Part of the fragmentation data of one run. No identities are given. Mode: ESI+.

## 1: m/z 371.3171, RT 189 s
# below 20%
59.0734, 88.1120, 89.1125, 101.0676, 209.0755, 269.1159, 270.1345, 329.2046, 329.2443, 354.2386
# above 20% of base peak
59.0630, 111.0427, 129.0565, 330.2440

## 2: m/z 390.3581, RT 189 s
# below 20%
57.0704, 117.0503, 123.0802, 239.0593, 330.1708, 348.2021, 348.9838, 349.0530, 355.3025, 373.3177
# above 20% of base peak
313.2757, 330.2437, 355.2797, 390.3548

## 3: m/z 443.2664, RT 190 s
# below 20%
309.2077, 341.2375, 383.2483, 383.2773, 425.3679
# above 20% of base peak
323.2244

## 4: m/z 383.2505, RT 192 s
# below 20%
341.2368
# above 20% of base peak
323.2263, 383.2515

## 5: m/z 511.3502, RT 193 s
# below 20%
59.0625, 88.1123, 126.1004, 184.0703, 369.3352, 370.3427, 390.2562, 407.2626, 421.2028, 429.2443, 451.2139
# above 20% of base peak
511.3538

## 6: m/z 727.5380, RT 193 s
# below 20%
309.2098, 323.2253, 383.2499, 443.2669, 607.4934
# above 20% of base peak
667.5126

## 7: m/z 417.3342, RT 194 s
# below 20%
245.1450, 252.9406, 399.3530
# above 20% of base peak
88.1141, 89.1133, 161.1372, 255.2121, 273.2188, 273.2334, 335.1253, 353.3230, 382.3137, 399.3171, 400.3356

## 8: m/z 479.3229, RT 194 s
# below 20%
59.0629, 89.1157
# above 20% of base peak
88.1131, 479.3239

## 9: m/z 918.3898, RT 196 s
# below 20%
689.2318
# above 20% of base peak
807.3171, 901.3535, 918.3916

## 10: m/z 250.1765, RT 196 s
# below 20%
88.1117, 100.1105, 121.1023, 124.0886, 166.0577, 166.0740, 166.1423, 171.1381, 215.1283, 233.1199, 233.2157
# above 20% of base peak
250.1796

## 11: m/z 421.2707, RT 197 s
# below 20%
88.1115, 198.9571, 240.9840, 256.9998, 300.9871, 326.0413, 339.1993, 361.0365, 404.1359
# above 20% of base peak
113.0018, 169.0252, 421.2733

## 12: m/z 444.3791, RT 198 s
# below 20%
185.1160, 310.2072, 311.2901, 315.1797, 323.2224, 324.2320, 427.3083
# above 20% of base peak
59.0630, 444.3765

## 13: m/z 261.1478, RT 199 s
# below 20%
99.9770, 141.0025, 141.0435, 159.0009, 159.0303, 160.0056, 160.0607, 201.0223, 201.0613, 220.0562
# above 20% of base peak
98.9758, 140.0017, 160.0380, 220.0912

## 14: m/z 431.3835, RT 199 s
# below 20%
88.1130, 202.1214, 216.1397, 244.1932, 256.1700, 356.1756, 373.2296, 386.2023, 387.2056, 388.2479
# above 20% of base peak
373.1947, 388.2118, 401.2242, 416.2406

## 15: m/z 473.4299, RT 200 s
# below 20%
231.0116, 295.1936, 301.1286, 353.2383, 414.2507, 415.2847
# above 20% of base peak
88.1134, 413.2647, 473.4290

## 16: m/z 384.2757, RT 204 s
# below 20%
165.0938, 175.9332, 279.9546
# above 20% of base peak
59.0651, 73.0307, 88.1127, 227.1273, 255.1229, 260.8986, 288.9298, 297.2293, 324.2209, 367.3083, 384.2754

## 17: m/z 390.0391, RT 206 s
# above 20% of base peak
88.1098, 100.1142, 233.0733, 242.1859, 349.2437, 355.2874

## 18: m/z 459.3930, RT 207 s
# below 20%
88.1114, 271.2399, 372.2101, 399.2483, 399.2758, 399.2998, 399.3213, 401.3263, 442.3357
# above 20% of base peak
59.0632, 459.3988

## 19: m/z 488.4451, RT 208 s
# below 20%
97.0721, 165.0903, 176.9869, 177.1177, 330.2479, 445.2627, 445.2794, 453.2167, 453.3565
# above 20% of base peak
88.1117, 277.2162, 359.2114, 471.3303, 488.4422

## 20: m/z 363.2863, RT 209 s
# below 20%
88.1103, 135.1215, 149.0280, 172.9879, 194.0330, 197.1379, 198.9794, 242.9465, 242.9832, 243.0246, 259.0305, 279.1773, 346.2919
# above 20% of base peak
363.2866

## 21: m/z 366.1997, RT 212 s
# below 20%
201.0451, 223.1081, 324.1971
# above 20% of base peak
88.1136, 279.0915, 366.1943

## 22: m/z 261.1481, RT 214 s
# below 20%
88.1147, 96.9556, 99.9792, 99.9902, 159.9990, 160.0327, 160.0439, 201.0542, 242.9233
# above 20% of base peak
98.9753, 140.0008, 141.0061, 141.0381, 159.0324

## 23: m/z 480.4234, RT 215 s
# below 20%
90.1209, 339.2901, 439.3127
# above 20% of base peak
88.1132, 89.1164, 463.3926

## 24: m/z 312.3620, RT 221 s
# below 20%
57.0722, 60.0842, 88.1132, 121.0648, 165.0535, 175.1130, 183.1009, 211.1493, 221.1171, 239.1271, 277.2159, 294.2131, 295.1915
# above 20% of base peak
312.3622

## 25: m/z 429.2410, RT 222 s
# below 20%
59.0652, 85.0243, 88.1152, 102.1389, 103.1348, 121.0981, 308.9722, 351.2969, 367.0072, 369.1952, 383.3232, 394.2533
# above 20% of base peak
429.2422

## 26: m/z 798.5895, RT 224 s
# below 20%
149.0229, 167.0335, 261.1468, 279.1591, 798.5856
# above 20% of base peak
391.2822

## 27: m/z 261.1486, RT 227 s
# below 20%
141.0382, 159.0324, 159.9972, 200.9942, 201.0292, 201.0634, 219.1272, 244.1235
# above 20% of base peak
98.9760, 99.9792, 140.0013, 141.0057, 158.9946, 160.0376

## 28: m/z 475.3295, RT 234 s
# below 20%
243.1609, 251.0440, 295.1965, 307.1175, 336.2903, 355.2172, 363.1792, 414.9646, 415.1373, 415.2726, 419.2375
# above 20% of base peak
258.1846, 402.3392, 475.3358

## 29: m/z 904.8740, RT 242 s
# below 20%
768.2855, 769.2913, 809.3181, 886.3647, 889.3755, 904.8633
# above 20% of base peak
885.3624, 887.3690, 888.3719

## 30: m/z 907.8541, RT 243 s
# below 20%
890.3825
# above 20% of base peak
907.8445

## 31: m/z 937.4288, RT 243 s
# below 20%
767.2903, 886.3730, 902.3921, 937.4261
# above 20% of base peak
885.3634

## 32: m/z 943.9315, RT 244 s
# below 20%
59.0633, 767.2878, 887.3706, 902.3942, 903.3937, 904.3400, 904.8304, 905.8281, 943.9256
# above 20% of base peak
885.3605, 886.3672, 905.3411

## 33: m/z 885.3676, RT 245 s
# below 20%
119.0859, 571.1636, 611.1906, 649.2092, 689.2407, 729.2714, 767.2873, 807.3187, 882.5297
# above 20% of base peak
885.3631

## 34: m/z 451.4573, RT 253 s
# below 20%
59.0635, 60.0663, 60.0831, 84.0834, 88.1149, 102.1308, 123.1183, 149.0217, 312.3231, 378.3560, 378.3760, 433.3747, 434.4314
# above 20% of base peak
451.4599

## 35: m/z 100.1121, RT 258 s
# below 20%
53.0415
# above 20% of base peak
55.0577, 83.0874, 100.1142

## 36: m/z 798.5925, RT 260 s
# below 20%
167.0328, 261.1508, 279.1574, 408.3065
# above 20% of base peak
149.0218, 391.2837

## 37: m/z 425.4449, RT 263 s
# below 20%
57.0768, 88.0796, 102.1299, 133.0876, 240.1501, 268.1692, 338.2091, 407.2655, 407.3368, 407.3795, 408.3558
# above 20% of base peak
88.1127, 239.1577, 425.4462

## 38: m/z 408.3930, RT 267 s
# below 20%
167.0336, 261.1495, 279.1594
# above 20% of base peak
149.0235, 391.2841

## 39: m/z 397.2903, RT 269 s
# below 20%
60.0687, 60.0820, 88.1124, 155.0317, 173.0424, 184.1682, 285.1506, 285.1696, 321.3156, 322.3282, 339.3382
# above 20% of base peak
59.0628, 338.3428, 397.2929

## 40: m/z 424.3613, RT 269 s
# below 20%
88.1115, 89.0612, 177.1100, 215.9496, 325.3239, 351.3559, 364.0699, 364.1602, 379.2825, 406.3627, 407.2637
# above 20% of base peak
133.0854, 239.1487, 407.3332

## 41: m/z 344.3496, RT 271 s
# below 20%
88.1113, 98.9842, 152.0610, 153.0702, 168.0577, 174.9916, 215.0245, 233.0380, 251.0013, 251.0491, 327.0078, 327.2036
# above 20% of base peak
327.0773, 344.3500

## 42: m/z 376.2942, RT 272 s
# below 20%
88.1098, 121.1012, 256.9495, 256.9693, 257.9595, 267.2578, 276.1177, 316.1795, 341.2618, 341.2983
# above 20% of base peak
359.3140, 376.2956

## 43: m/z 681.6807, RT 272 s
# below 20%
343.3548, 664.4530
# above 20% of base peak
344.3463

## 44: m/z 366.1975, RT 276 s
# below 20%
84.0827, 201.0436, 212.1328, 223.1127, 279.1868, 282.1811, 284.2995, 349.2994, 366.1996
# above 20% of base peak
88.1134, 279.0923

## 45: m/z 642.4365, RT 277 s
# below 20%
105.0714, 121.0667, 239.2399, 367.2763, 367.2929, 601.4277
# above 20% of base peak
385.2937, 487.3394, 505.3530, 625.4081, 642.4373

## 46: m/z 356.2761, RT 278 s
# below 20%
89.0591, 102.1289, 121.0629, 133.0883, 242.9226, 253.1427, 296.1457, 304.2990
# above 20% of base peak
88.1136, 165.0932, 227.1280, 282.2862, 322.3184, 339.3438

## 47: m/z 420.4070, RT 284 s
# below 20%
151.0953, 167.0438
# above 20% of base peak
57.0724, 71.0880, 85.1031, 127.1485, 128.1546, 149.0224, 150.0240, 276.1566, 325.0361, 367.3341, 385.3457, 403.3765

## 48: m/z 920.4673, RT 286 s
# below 20%
503.1930, 697.5234
# above 20% of base peak
505.2016, 833.4452, 920.4741

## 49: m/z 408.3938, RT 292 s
# below 20%
167.0334, 279.1583, 408.3948
# above 20% of base peak
149.0230, 391.2833

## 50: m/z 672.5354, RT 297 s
# below 20%
253.1930, 307.2445, 335.2371, 353.2422, 366.3327, 396.2816, 414.3034
# above 20% of base peak
432.3115, 443.3653, 555.4207, 573.4233

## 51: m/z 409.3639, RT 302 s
# below 20%
71.0880, 113.1331, 167.0319, 168.0396, 279.1622, 280.1625, 335.3082, 391.2787, 391.3584, 392.3719
# above 20% of base peak
149.0233, 150.0254, 392.2880, 409.3665

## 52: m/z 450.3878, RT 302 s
# below 20%
60.0838, 102.1312, 149.0230, 391.2847, 391.3535, 391.3687, 427.3731, 433.3262, 433.3475
# above 20% of base peak
59.0634, 409.3666

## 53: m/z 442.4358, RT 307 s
# below 20%
100.1103, 102.1296, 165.0912, 355.1971, 425.3054, 425.3272, 425.3461
# above 20% of base peak
59.0633, 442.4354

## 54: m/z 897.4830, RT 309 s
# below 20%
298.9915, 313.2779, 343.1952, 505.4771, 506.4814, 507.4703, 507.5005, 517.4778, 585.2119, 637.4998, 839.5831, 880.5999
# above 20% of base peak
897.4807

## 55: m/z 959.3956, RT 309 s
# below 20%
59.0617, 627.1788, 896.4653, 899.5165
# above 20% of base peak
959.3960

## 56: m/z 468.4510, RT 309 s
# below 20%
88.1161, 89.0615, 133.0851, 133.1045, 177.1182, 180.1794, 195.1218, 415.3230, 427.3458, 450.4654, 451.3648
# above 20% of base peak
59.0632, 283.1756, 468.4513

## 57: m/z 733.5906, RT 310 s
# below 20%
185.0782
# above 20% of base peak
184.0725, 675.5434

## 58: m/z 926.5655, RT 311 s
# below 20%
630.4413, 829.6901, 830.4193, 839.4570, 909.5433, 909.5771
# above 20% of base peak
517.4715, 649.5190

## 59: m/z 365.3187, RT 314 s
# below 20%
59.0642, 123.1179, 129.0671, 142.0778, 155.0862, 157.1043, 159.1187, 169.1023, 211.1430, 239.1457, 255.2103, 330.2556
# above 20% of base peak
365.3199

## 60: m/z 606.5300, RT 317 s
# below 20%
59.0640, 88.1180, 104.1071, 104.1211, 132.1405, 213.1142, 526.4396, 606.5314
# above 20% of base peak
184.0737, 546.3295, 588.4220, 589.3999

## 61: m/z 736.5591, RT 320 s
# below 20%
595.4684
# above 20% of base peak
184.0726, 678.5042

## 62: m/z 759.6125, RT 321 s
# above 20% of base peak
184.0727, 701.5581

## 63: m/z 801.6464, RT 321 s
# below 20%
149.0230, 184.0725, 393.2891, 503.2935, 602.5246, 617.4380, 618.4501, 709.5753, 723.5481, 739.5012, 742.4410, 742.4647, 783.6385
# above 20% of base peak
801.6415

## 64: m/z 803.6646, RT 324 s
# below 20%
184.0726, 509.4898, 527.5027, 706.5820, 786.5327
# above 20% of base peak
413.2646, 803.6575

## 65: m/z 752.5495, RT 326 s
# below 20%
184.0724, 313.2728, 407.2565, 563.4968, 572.5403, 735.4997
# above 20% of base peak
623.5030

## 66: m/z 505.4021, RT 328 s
# below 20%
84.0872, 115.0881, 366.3882, 432.3701, 432.3961
# above 20% of base peak
59.0635, 505.4003

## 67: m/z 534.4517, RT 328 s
# below 20%
115.0938, 123.1144, 143.1130, 149.0448, 395.3751, 397.0446, 439.1233, 443.2462, 451.2336, 461.4214, 517.2285, 517.3345
# above 20% of base peak
88.1135, 534.4595

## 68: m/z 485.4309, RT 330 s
# below 20%
88.0736, 88.1120, 132.1397, 398.4084, 467.3491
# above 20% of base peak
59.0630, 485.4302

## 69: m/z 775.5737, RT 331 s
# below 20%
184.0716, 339.2899, 589.5203
# above 20% of base peak
590.5208

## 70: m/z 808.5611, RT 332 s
# below 20%
184.0729, 207.9980, 264.2679, 518.5271, 530.5302, 548.5378, 601.5126, 623.5042, 721.4781, 721.5731, 726.5121, 728.6007
# above 20% of base peak
710.5902, 808.5692

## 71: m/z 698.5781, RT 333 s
# below 20%
280.2625, 500.4843, 536.5037
# above 20% of base peak
262.2530, 518.4912, 680.5445

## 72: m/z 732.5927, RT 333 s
# below 20%
185.0752, 186.0769, 285.2420, 311.2585, 313.2735, 339.2881, 591.4969, 730.2064
# above 20% of base peak
184.0727, 535.5046, 553.5152

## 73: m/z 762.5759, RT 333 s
# above 20% of base peak
184.0728, 577.5175, 621.4860, 704.5211

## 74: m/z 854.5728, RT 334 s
# below 20%
184.0731, 837.5402
# above 20% of base peak
577.5176, 854.5673

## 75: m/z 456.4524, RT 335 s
# below 20%
88.1102, 102.1282, 154.1222, 184.0718, 325.3133
# above 20% of base peak
59.0626, 344.9329, 368.3090, 369.2346, 415.2676, 421.0609, 438.3938, 439.3622, 456.4494

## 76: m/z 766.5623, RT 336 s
# below 20%
184.0730, 625.5126, 749.5110
# above 20% of base peak
577.5168, 623.5016

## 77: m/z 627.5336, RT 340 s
# below 20%
149.0743, 203.1794, 341.3051, 395.3137, 403.3585, 420.3820, 497.4120, 609.4647
# above 20% of base peak
627.5341

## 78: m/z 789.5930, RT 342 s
# below 20%
265.2520
# above 20% of base peak
603.5313, 604.5343

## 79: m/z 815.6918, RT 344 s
# below 20%
185.0750, 342.3078, 628.5350, 629.5393, 630.5458, 635.5789, 672.4953, 674.5054, 756.5463, 757.5513, 797.6348, 797.6804
# above 20% of base peak
184.0732, 815.6918

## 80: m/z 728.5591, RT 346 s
# below 20%
184.0725
# above 20% of base peak
308.2942, 728.5496

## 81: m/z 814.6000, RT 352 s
# below 20%
184.0726, 627.5292, 628.5349, 673.5137
# above 20% of base peak
629.5438, 756.5516

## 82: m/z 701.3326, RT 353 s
# below 20%
264.2684, 265.2724, 502.5068, 503.4969, 520.5078, 539.5232, 575.5040, 603.5294, 682.5558
# above 20% of base peak
184.0728, 521.5117, 683.5641

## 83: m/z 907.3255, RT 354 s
# below 20%
890.5779
# above 20% of base peak
629.5465, 630.5511, 907.3254

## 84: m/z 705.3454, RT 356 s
# below 20%
124.9999, 186.0768, 687.5685, 703.3233
# above 20% of base peak
184.0726, 185.0757

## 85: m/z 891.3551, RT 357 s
# below 20%
605.5460, 613.5553, 614.5574, 629.5487, 630.5515, 631.5539, 705.5767, 706.5781, 776.6328, 794.6366, 874.5877, 888.5075
# above 20% of base peak
891.3511

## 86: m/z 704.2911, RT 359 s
# below 20%
124.9999, 686.5650, 702.3232
# above 20% of base peak
184.0728, 185.0759

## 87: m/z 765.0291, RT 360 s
# below 20%
337.2740, 706.5380, 765.0320
# above 20% of base peak
623.5022, 624.5063

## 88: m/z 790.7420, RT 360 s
# below 20%
184.0734, 404.3892, 603.5339, 604.5374, 649.5217
# above 20% of base peak
369.3519, 605.5420

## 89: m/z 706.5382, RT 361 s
# below 20%
86.0972, 124.9987, 166.0610, 184.8572, 184.9644, 185.0637, 185.1667, 468.3059, 496.3368, 523.4691, 577.5157, 704.2829
# above 20% of base peak
184.0714, 706.5323

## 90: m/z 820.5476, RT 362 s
# below 20%
184.0724, 338.3050, 436.2812, 552.2798, 603.5357, 629.5450, 635.5309, 677.5429, 732.5496, 733.5565, 740.5696, 740.6271
# above 20% of base peak
385.2714, 820.5573

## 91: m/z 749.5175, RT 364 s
# below 20%
184.0732, 185.0767, 362.2701, 386.2771, 469.2823, 495.2902, 521.2969, 563.5422, 564.5433, 608.4922, 608.5118, 747.1089, 747.2064
# above 20% of base peak
749.5222

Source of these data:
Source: Mus musculus
Study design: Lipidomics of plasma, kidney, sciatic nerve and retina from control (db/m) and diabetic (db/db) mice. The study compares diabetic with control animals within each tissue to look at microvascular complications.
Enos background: +/+
Material: sciatic nerve
Genotype: db/m
Health: control
Dataset: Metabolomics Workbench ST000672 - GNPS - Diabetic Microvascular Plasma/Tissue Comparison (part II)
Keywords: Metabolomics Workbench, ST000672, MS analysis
